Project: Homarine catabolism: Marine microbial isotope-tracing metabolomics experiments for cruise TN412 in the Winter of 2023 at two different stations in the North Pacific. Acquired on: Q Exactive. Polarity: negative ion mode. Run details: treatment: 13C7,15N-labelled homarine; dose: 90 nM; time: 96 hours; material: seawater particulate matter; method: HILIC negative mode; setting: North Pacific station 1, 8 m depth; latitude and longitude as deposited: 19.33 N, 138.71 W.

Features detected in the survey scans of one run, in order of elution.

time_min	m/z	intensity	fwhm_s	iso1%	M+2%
8.74	117.019	6.5e4	25	-	-
8.75	76.969	3.5e5	376	-	-
8.77	212.017	5.1e4	71	-	-
8.78	170.996	1.2e5	95	-	-
8.78	146.024	5.0e4	25	-	-
8.80	61.027	7.3e4	8	-	-
8.80	237.089	4.7e4	33	-	-
8.81	180.052	5.7e4	12	-	-
8.84	242.078	6.4e4	13	-	-
8.84	235.121	4.5e4	50	-	-
8.86	73.028	2.8e5	175	-	-
8.86	95.979	1.6e5	276	-	-
8.86	71.013	7.1e4	51	-	-
8.86	72.992	5.2e4	94	-	-
8.86	201.089	4.9e4	14	-	-
8.88	184.007	6.8e4	30	-	-
8.88	78.918	4.1e4	32	-	-
8.89	93.033	2.4e5	119	-	-
8.89	102.055	1.1e5	61	-	-
8.89	129.055	4.5e4	5	-	-
8.89	157.011	4.1e4	35	-	-
8.94	242.104	4.9e4	9	-	-
8.94	171.138	4.4e4	18	-	-
8.94	255.100	4.4e4	14	-	-
8.95	160.097	5.1e4	6	-	-
9.00	129.091	8.0e4	65	-	-
9.01	61.017	1.9e5	11	-	-
9.01	151.039	1.5e5	13	-	-
9.01	154.947	6.7e4	53	-	-
9.03	166.062	8.9e4	13	-	-
9.03	164.065	4.7e4	25	-	-
9.03	158.035	4.2e4	5	-	-
9.04	131.035	4.5e5	23	-	-
9.04	179.057	6.9e4	7	-	-
9.06	61.027	8.1e4	46	-	-
9.06	108.995	6.2e4	8	-	-
9.06	194.906	5.1e4	60	-	-
9.07	133.015	6.9e4	17	-	-
9.07	117.019	5.9e4	23	-	-
9.07	149.054	5.2e4	11	-	-
9.09	190.022	7.2e4	8	-	-
9.10	72.992	5.0e4	18	-	-
9.12	148.961	4.2e4	20	-	-
9.13	80.964	3.9e5	6	-	-
9.13	96.976	9.8e4	114	-	-
9.13	112.039	5.1e4	12	-	-
9.13	122.071	5.0e4	22	-	-
9.15	107.037	7.8e4	10	-	-
9.16	84.027	5.9e4	7	-	-
9.18	205.073	4.3e4	6	-	-
9.20	121.059	4.3e4	20	-	-
9.21	84.019	1.1e5	12	-	-
9.21	84.044	7.0e4	26	-	-
9.23	172.976	6.8e4	26	-	-
9.24	61.017	8.9e4	8	-	-
9.24	95.975	7.7e4	40	-	-
9.24	194.906	4.6e4	8	-	-
9.27	134.960	7.8e4	11	-	-
9.27	242.104	4.2e4	13	-	-
9.29	230.105	6.3e4	16	-	-
9.29	199.073	5.2e4	16	-	-
9.29	143.035	5.1e4	16	-	-
9.30	268.071	1.1e5	21	-	-
9.30	180.958	5.6e4	17	-	-
9.32	132.983	3.2e5	53	-	-
9.32	116.071	2.0e5	15	-	-
9.32	198.956	5.5e4	45	-	-
9.32	200.057	4.2e4	11	-	-
9.33	76.987	1.8e5	4	-	-
9.33	148.062	6.3e4	13	-	-
9.33	211.074	5.8e4	27	-	-
9.33	147.056	4.1e4	12	-	-
9.33	112.051	4.1e4	6	-	-
9.35	134.981	1.0e5	23	-	-
9.35	133.984	9.1e4	19	-	-
9.36	190.974	1.2e5	33	-	-
9.36	191.975	6.4e4	36	-	-
9.39	152.022	6.8e4	7	-	-
9.41	151.025	3.1e5	19	-	-
9.41	141.001	1.2e5	80	-	-
9.42	301.684	9.2e4	26	-	-
9.44	283.630	4.9e4	10	-	-
9.46	196.897	6.2e4	9	-	-
9.46	356.877	5.0e4	4	-	-
9.46	284.268	4.8e4	7	-	-
9.47	61.115	2.0e5	17	-	-
9.47	375.605	1.9e5	4	-	-
9.47	391.667	1.7e5	5	-	-
9.47	216.089	1.2e5	27	-	-
9.47	136.909	7.1e4	9	-	-
9.47	115.029	6.4e4	5	-	-
9.47	151.039	5.1e4	7	-	-
9.47	212.132	4.8e4	57	-	-
9.49	210.078	9.3e4	25	-	-
9.49	212.876	4.4e4	19	-	-
9.49	137.940	4.2e4	13	-	-
9.50	61.002	3.1e5	13	-	-
9.50	203.093	6.8e4	8	-	-
9.50	95.060	6.3e4	7	-	-
9.50	93.045	6.1e4	11	-	-
